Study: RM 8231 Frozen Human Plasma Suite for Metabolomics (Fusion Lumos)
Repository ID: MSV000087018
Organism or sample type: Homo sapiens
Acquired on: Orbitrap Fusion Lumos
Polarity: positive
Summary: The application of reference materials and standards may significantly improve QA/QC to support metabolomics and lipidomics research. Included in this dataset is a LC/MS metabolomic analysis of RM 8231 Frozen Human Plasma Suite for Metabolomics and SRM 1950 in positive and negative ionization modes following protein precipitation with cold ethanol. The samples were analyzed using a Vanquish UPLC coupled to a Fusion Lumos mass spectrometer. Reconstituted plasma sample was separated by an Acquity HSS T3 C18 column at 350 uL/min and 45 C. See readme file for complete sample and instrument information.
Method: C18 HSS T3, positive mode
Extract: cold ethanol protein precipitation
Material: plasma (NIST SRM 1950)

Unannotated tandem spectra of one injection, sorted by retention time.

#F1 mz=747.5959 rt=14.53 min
Very strong (above 70% of base peak) | 184.072
Strong (30-70%) | 185.075
Medium (10-30%) | 186.077 86.096
Weak (below 10%) | 443.450 253.880 175.051 148.070 124.998 115.025 87.099

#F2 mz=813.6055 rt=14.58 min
Very strong (above 70% of base peak) | 184.072
Strong (30-70%) | 185.076
Medium (10-30%) | 186.077 124.999 86.096
Weak (below 10%) | 446.675 423.815 233.768 87.099 60.080

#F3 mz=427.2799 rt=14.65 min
Very strong (above 70% of base peak) | 427.280
Medium (10-30%) | 161.029
Weak (below 10%) | 259.021 184.073 158.017 153.075

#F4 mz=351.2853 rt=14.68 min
Very strong (above 70% of base peak) | 339.219
Strong (30-70%) | 321.209
Medium (10-30%) | 56.964
Weak (below 10%) | 339.172 305.012 211.231 186.915 118.848 97.981 70.919

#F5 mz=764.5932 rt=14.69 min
Very strong (above 70% of base peak) | 184.072
Strong (30-70%) | 186.077 185.075
Medium (10-30%) | 86.096
Weak (below 10%) | 534.867 458.751 187.080 127.003 124.999 87.099 71.072 65.900 60.080

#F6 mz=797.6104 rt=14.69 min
Very strong (above 70% of base peak) | 184.072
Strong (30-70%) | 185.076
Medium (10-30%) | 186.077 86.096
Weak (below 10%) | 187.080 162.955 146.981 124.999 104.106 97.100 87.099 83.085 71.072 69.069 60.080 57.069 55.054

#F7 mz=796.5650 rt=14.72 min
Very strong (above 70% of base peak) | 184.072
Medium (10-30%) | 185.076 86.096
Weak (below 10%) | 186.077 124.999 104.106 87.099 60.080

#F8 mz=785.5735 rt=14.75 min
Very strong (above 70% of base peak) | 184.072
Medium (10-30%) | 185.076 146.981 86.096
Weak (below 10%) | 602.510 148.985 147.984 124.999 95.085 87.099 71.073 67.054 60.080 57.069

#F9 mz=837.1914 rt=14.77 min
Very strong (above 70% of base peak) | 184.072
Medium (10-30%) | 185.076 86.096
Weak (below 10%) | 186.077 124.999 87.099 60.080

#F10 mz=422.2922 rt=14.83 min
Very strong (above 70% of base peak) | 394.298
Medium (10-30%) | 422.292 376.288 84.959
Weak (below 10%) | 412.308 408.313 392.282 374.273

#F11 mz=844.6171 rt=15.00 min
Very strong (above 70% of base peak) | 184.072
Medium (10-30%) | 264.267 86.096
Weak (below 10%) | 146.981 124.999 60.080

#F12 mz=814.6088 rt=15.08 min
Very strong (above 70% of base peak) | 184.072
Strong (30-70%) | 186.077 185.076
Medium (10-30%) | 86.096
Weak (below 10%) | 188.081 187.080 127.004 124.999 87.099 60.080

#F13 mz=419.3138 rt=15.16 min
Very strong (above 70% of base peak) | 149.022 71.085
Strong (30-70%) | 85.100 57.069

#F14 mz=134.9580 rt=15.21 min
Very strong (above 70% of base peak) | 70.980 56.964
Strong (30-70%) | 88.990
Medium (10-30%) | 107.000 58.942
Weak (below 10%) | 125.011 121.016 106.963 104.947 95.048 93.069 91.053 84.959 79.053 76.952 75.945 74.975 57.934

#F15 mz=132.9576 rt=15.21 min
Very strong (above 70% of base peak) | 105.002 86.992
Strong (30-70%) | 68.981
Medium (10-30%) | 123.013 119.018
Weak (below 10%) | 118.966 109.034 105.069 104.907 101.008 91.054 91.023 90.947 86.096 72.936 59.930 58.997 56.942

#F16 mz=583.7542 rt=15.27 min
Very strong (above 70% of base peak) | 297.122
Medium (10-30%) | 299.138 298.125
Weak (below 10%) | 286.130 285.122 279.112 271.106 269.127 253.132 238.109 237.101 227.117

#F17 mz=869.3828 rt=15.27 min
Very strong (above 70% of base peak) | 299.137
Strong (30-70%) | 583.252 297.121
Medium (10-30%) | 571.253 565.244
Weak (below 10%) | 505.228 483.965 464.202 406.172 314.260 287.138 285.121 273.121 271.142 271.107 237.099 162.099 144.842

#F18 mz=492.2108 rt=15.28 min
Very strong (above 70% of base peak) | 492.211
Medium (10-30%) | 404.158 283.106 209.104 194.079
Weak (below 10%) | 477.194 464.209 418.173 360.170 346.192 313.156 299.138 297.122 284.116 255.150 239.116 180.100 152.070

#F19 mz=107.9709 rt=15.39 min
Very strong (above 70% of base peak) | 93.057 91.054 62.999
Strong (30-70%) | 80.049 79.054 67.054 65.038 53.038

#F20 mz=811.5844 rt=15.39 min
Very strong (above 70% of base peak) | 184.072
Medium (10-30%) | 185.076 86.096
Weak (below 10%) | 146.981 124.999 87.099 60.080

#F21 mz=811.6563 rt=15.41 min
Very strong (above 70% of base peak) | 184.072
Medium (10-30%) | 185.076 86.096
Weak (below 10%) | 146.981 124.999 87.099 60.080

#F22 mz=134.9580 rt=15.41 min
Very strong (above 70% of base peak) | 70.980 56.964
Strong (30-70%) | 88.990
Medium (10-30%) | 107.000 58.942
Weak (below 10%) | 125.010 121.016 106.963 104.947 95.048 93.069 91.053 84.959 79.053 76.952 75.945 74.975 57.934

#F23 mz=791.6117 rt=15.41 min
Very strong (above 70% of base peak) | 184.072
Strong (30-70%) | 186.077
Medium (10-30%) | 187.080 185.076 86.096
Weak (below 10%) | 188.082 161.128 124.999 89.871 83.057 60.081

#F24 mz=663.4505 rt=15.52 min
Very strong (above 70% of base peak) | 495.263 439.201
Strong (30-70%) | 551.326 383.139
Medium (10-30%) | 607.389 327.076 57.069
Weak (below 10%) | 439.131 251.045 86.096 55.031 55.028

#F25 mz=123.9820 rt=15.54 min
Very strong (above 70% of base peak) | 59.930
Medium (10-30%) | 109.966 59.940
Weak (below 10%) | 112.038 107.943 96.044 83.060 81.052 80.049 61.938 60.930 58.932

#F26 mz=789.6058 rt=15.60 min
Very strong (above 70% of base peak) | 184.072
Strong (30-70%) | 185.076
Medium (10-30%) | 186.077 86.096
Weak (below 10%) | 369.210 187.080 124.999 87.099 60.080

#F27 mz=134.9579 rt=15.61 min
Very strong (above 70% of base peak) | 70.980 56.964
Strong (30-70%) | 88.990
Medium (10-30%) | 107.000 58.942
Weak (below 10%) | 125.011 121.016 106.963 104.947 95.048 93.069 91.053 84.959 79.053 76.953 75.945 74.975 57.934

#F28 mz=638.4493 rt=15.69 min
Very strong (above 70% of base peak) | 515.460
Strong (30-70%) | 146.980
Weak (below 10%) | 514.456 493.477 475.467 281.264 147.984 95.084 79.053 69.069 67.054

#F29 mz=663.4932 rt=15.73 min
Very strong (above 70% of base peak) | 495.263 439.201
Strong (30-70%) | 551.326 383.139
Medium (10-30%) | 663.491 607.389 327.076 57.069
Weak (below 10%) | 495.182 439.132 251.045 184.072 55.030 55.028

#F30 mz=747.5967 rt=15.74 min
Very strong (above 70% of base peak) | 184.072
Medium (10-30%) | 186.077 185.076 86.096
Weak (below 10%) | 371.225 343.191 187.080 124.999 104.106 87.099 60.080

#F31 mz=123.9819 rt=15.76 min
Very strong (above 70% of base peak) | 59.930
Medium (10-30%) | 109.966 59.940
Weak (below 10%) | 112.038 96.043 83.060 81.052 80.049 61.938 60.930 58.932

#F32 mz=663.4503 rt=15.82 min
Very strong (above 70% of base peak) | 495.264 439.202
Strong (30-70%) | 551.326 383.139
Medium (10-30%) | 607.387 327.076 184.072 57.069
Weak (below 10%) | 149.817 86.096 66.926

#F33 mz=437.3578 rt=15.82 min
Very strong (above 70% of base peak) | 437.358
Medium (10-30%) | 86.096
Weak (below 10%) | 369.210 260.952 81.069 71.896

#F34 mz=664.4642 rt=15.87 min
Very strong (above 70% of base peak) | 540.472
Strong (30-70%) | 146.980
Medium (10-30%) | 664.463
Weak (below 10%) | 518.492 500.479 280.261 262.251 227.199 95.084 67.053 60.050

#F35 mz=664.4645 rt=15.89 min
Very strong (above 70% of base peak) | 541.476 146.980
Weak (below 10%) | 540.473 519.493 501.482 281.264 280.262 227.199 147.984 95.084 81.069 69.069 67.054 55.054

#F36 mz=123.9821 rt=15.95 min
Very strong (above 70% of base peak) | 59.930
Medium (10-30%) | 109.966 59.940
Weak (below 10%) | 112.038 96.043 83.059 81.052 80.049 61.938 60.930

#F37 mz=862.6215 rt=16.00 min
Very strong (above 70% of base peak) | 184.072
Strong (30-70%) | 265.271 264.267
Medium (10-30%) | 185.075 86.096
Weak (below 10%) | 770.781 522.510 371.280 282.279 266.273 252.266 192.075 124.999 81.059

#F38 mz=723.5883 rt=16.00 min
Very strong (above 70% of base peak) | 540.473 184.072 86.096
Strong (30-70%) | 664.464 146.981
Medium (10-30%) | 185.076
Weak (below 10%) | 518.495 500.480 186.077 124.999 104.106 95.085 87.099 71.072 67.054 60.080 60.051 56.049

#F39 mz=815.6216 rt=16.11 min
Very strong (above 70% of base peak) | 184.072
Strong (30-70%) | 185.076
Medium (10-30%) | 186.077 86.096
Weak (below 10%) | 187.080 124.999 104.106 87.099 60.080

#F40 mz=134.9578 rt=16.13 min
Very strong (above 70% of base peak) | 70.980 56.964
Strong (30-70%) | 88.990
Medium (10-30%) | 107.000 58.942
Weak (below 10%) | 125.010 121.016 106.963 104.947 95.048 84.959 79.053 76.953 75.945 74.975 57.934

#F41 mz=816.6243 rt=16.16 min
Very strong (above 70% of base peak) | 184.072
Strong (30-70%) | 186.077 185.076
Medium (10-30%) | 187.080 124.999 86.096
Weak (below 10%) | 685.781 163.015 127.003 104.106 87.099 60.080

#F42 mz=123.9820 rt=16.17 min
Very strong (above 70% of base peak) | 59.930
Medium (10-30%) | 109.966 59.940
Weak (below 10%) | 112.038 107.943 96.044 83.060 81.052 80.049 61.938 60.930

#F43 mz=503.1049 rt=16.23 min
Very strong (above 70% of base peak) | 299.060
Strong (30-70%) | 167.054 149.044 91.057
Medium (10-30%) | 359.025 344.976 281.051 239.094 86.096 73.046
Weak (below 10%) | 415.031 264.267 149.032

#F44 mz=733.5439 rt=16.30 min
Very strong (above 70% of base peak) | 184.072
Strong (30-70%) | 186.077 185.076
Medium (10-30%) | 86.096
Weak (below 10%) | 187.080 124.999 87.099 60.080

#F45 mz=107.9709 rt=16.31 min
Very strong (above 70% of base peak) | 93.056 91.053 80.049
Strong (30-70%) | 79.053 67.054 65.038 62.999 53.038

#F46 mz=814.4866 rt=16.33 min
Very strong (above 70% of base peak) | 184.072
Medium (10-30%) | 185.076 86.096
Weak (below 10%) | 186.077 124.999 87.099 60.080

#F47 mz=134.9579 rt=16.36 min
Very strong (above 70% of base peak) | 70.980 56.964
Strong (30-70%) | 88.990
Medium (10-30%) | 107.000 58.942
Weak (below 10%) | 125.010 121.015 106.963 104.947 103.005 95.048 91.053 84.959 79.053 76.952 75.945 74.975 57.934

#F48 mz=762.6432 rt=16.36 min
Very strong (above 70% of base peak) | 184.072
Medium (10-30%) | 264.268 186.077 185.076 86.096
Weak (below 10%) | 265.272 187.081 124.999 104.106 87.099 71.072 60.080

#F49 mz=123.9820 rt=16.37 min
Very strong (above 70% of base peak) | 59.930
Medium (10-30%) | 109.966 59.940
Weak (below 10%) | 112.038 96.044 83.060 61.938 60.930 58.932

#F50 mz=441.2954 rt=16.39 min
Very strong (above 70% of base peak) | 441.295
Medium (10-30%) | 315.157
Weak (below 10%) | 353.806 345.210 308.155 206.048 150.862 149.090 86.096 52.944

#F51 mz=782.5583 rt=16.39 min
Very strong (above 70% of base peak) | 184.072
Strong (30-70%) | 599.555 146.981 86.096
Medium (10-30%) | 723.547 185.076 124.999
Weak (below 10%) | 598.552 186.077 147.984 104.106 87.099 71.072 60.080 56.049

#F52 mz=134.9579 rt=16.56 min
Very strong (above 70% of base peak) | 70.980 56.964
Strong (30-70%) | 88.990
Medium (10-30%) | 107.000 58.942
Weak (below 10%) | 125.011 121.016 106.963 104.947 103.005 95.048 91.053 84.959 79.053 76.952 75.945 74.975 57.934

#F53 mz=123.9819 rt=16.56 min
Very strong (above 70% of base peak) | 59.930
Medium (10-30%) | 109.966 59.940
Weak (below 10%) | 112.038 107.943 96.043 83.060 81.052 77.940 61.938 60.930 58.932

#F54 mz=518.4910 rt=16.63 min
Very strong (above 70% of base peak) | 262.252
Strong (30-70%) | 299.060
Medium (10-30%) | 344.975 280.262 167.054
Weak (below 10%) | 500.486 415.035 409.066 262.220 250.251 187.958 149.044 125.098 104.106 95.085 91.057 73.046 67.053

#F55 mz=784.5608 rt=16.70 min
Very strong (above 70% of base peak) | 184.072
Medium (10-30%) | 186.077 185.075 146.981 86.096
Weak (below 10%) | 601.517 187.080 124.999 87.099 71.072 60.080

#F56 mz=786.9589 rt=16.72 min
Very strong (above 70% of base peak) | 184.072
Medium (10-30%) | 185.076 86.096
Weak (below 10%) | 124.999 104.106 60.080

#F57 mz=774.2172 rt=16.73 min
Very strong (above 70% of base peak) | 184.072
Medium (10-30%) | 185.076 86.096
Weak (below 10%) | 186.077 124.999 104.106 60.080

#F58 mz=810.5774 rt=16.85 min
Very strong (above 70% of base peak) | 184.072
Medium (10-30%) | 186.077 185.075 124.999 86.096
Weak (below 10%) | 685.989 406.368 266.907 245.753

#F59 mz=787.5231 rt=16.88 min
Very strong (above 70% of base peak) | 184.072
Medium (10-30%) | 185.076 86.096
Weak (below 10%) | 444.217 198.967 186.077 180.956 124.999 104.106 87.099 60.080

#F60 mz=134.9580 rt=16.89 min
Very strong (above 70% of base peak) | 70.980 56.964
Strong (30-70%) | 88.990
Medium (10-30%) | 107.000 58.942
Weak (below 10%) | 125.011 121.016 106.963 104.947 95.048 91.053 84.959 79.053 76.952 75.945 74.975 57.934

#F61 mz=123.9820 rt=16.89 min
Very strong (above 70% of base peak) | 59.930
Medium (10-30%) | 109.966 59.940
Weak (below 10%) | 112.038 96.043 83.060 81.052 80.049 79.948 77.940 61.938 60.930 58.932

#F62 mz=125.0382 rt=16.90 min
Very strong (above 70% of base peak) | 98.983
Medium (10-30%) | 62.935 61.927
Weak (below 10%) | 110.956 108.940 107.085 97.948 97.064 91.054 81.069 80.945 79.938 79.053 69.033 64.954 60.930 59.930 55.054

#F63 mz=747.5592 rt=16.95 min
Very strong (above 70% of base peak) | 184.072
Strong (30-70%) | 185.076 146.981
Medium (10-30%) | 186.077 86.096
Weak (below 10%) | 623.492 601.511 187.080 148.985 147.984 124.999 87.099 81.069 71.989 67.054

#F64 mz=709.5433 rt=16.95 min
Very strong (above 70% of base peak) | 184.072
Strong (30-70%) | 186.077 185.076
Medium (10-30%) | 86.096
Weak (below 10%) | 632.148 146.981 141.860 124.999 106.044 83.890 72.916 60.080

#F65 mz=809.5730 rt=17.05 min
Very strong (above 70% of base peak) | 184.072
Strong (30-70%) | 86.096
Medium (10-30%) | 186.077 185.076 124.999
Weak (below 10%) | 502.328 163.014 146.981 104.106 95.085 87.099 81.069 71.085 71.072 67.054 60.080 57.069

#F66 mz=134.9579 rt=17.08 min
Very strong (above 70% of base peak) | 70.980 56.964
Strong (30-70%) | 88.990
Medium (10-30%) | 107.000
Weak (below 10%) | 125.010 121.016 104.947 103.005 84.959 79.053 76.952 75.945 74.975 58.942 57.934

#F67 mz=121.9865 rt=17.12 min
Very strong (above 70% of base peak) | 57.934
Medium (10-30%) | 107.971
Weak (below 10%) | 107.072 79.054 59.940

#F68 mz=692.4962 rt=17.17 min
Very strong (above 70% of base peak) | 568.503 146.980
Medium (10-30%) | 692.495
Weak (below 10%) | 528.511 308.293 262.251 95.084 93.069 81.069 79.053 69.069 67.053 55.054

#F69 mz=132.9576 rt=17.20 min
Very strong (above 70% of base peak) | 105.002 86.992
Strong (30-70%) | 68.982
Medium (10-30%) | 123.013 119.018
Weak (below 10%) | 104.907 101.008 91.023 77.008 58.997 56.942

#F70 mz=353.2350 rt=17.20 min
Very strong (above 70% of base peak) | 339.219
Strong (30-70%) | 321.209
Medium (10-30%) | 56.964
Weak (below 10%) | 353.235

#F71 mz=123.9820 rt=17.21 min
Very strong (above 70% of base peak) | 59.930
Medium (10-30%) | 109.966 59.940
Weak (below 10%) | 112.038 107.943 96.043 81.052 80.049 61.938 60.938 60.930 58.932

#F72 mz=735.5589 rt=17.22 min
Very strong (above 70% of base peak) | 184.072
Strong (30-70%) | 185.076
Medium (10-30%) | 186.077 86.096
Weak (below 10%) | 187.080 146.981 124.999 87.099 60.080

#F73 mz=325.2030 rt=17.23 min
Very strong (above 70% of base peak) | 311.188
Strong (30-70%) | 293.178
Medium (10-30%) | 56.964
Weak (below 10%) | 325.203

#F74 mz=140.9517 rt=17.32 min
Very strong (above 70% of base peak) | 113.018
Medium (10-30%) | 127.034 99.002
Weak (below 10%) | 125.038 111.022 97.023 97.007 95.008 93.012 82.946 80.992 78.996 60.986
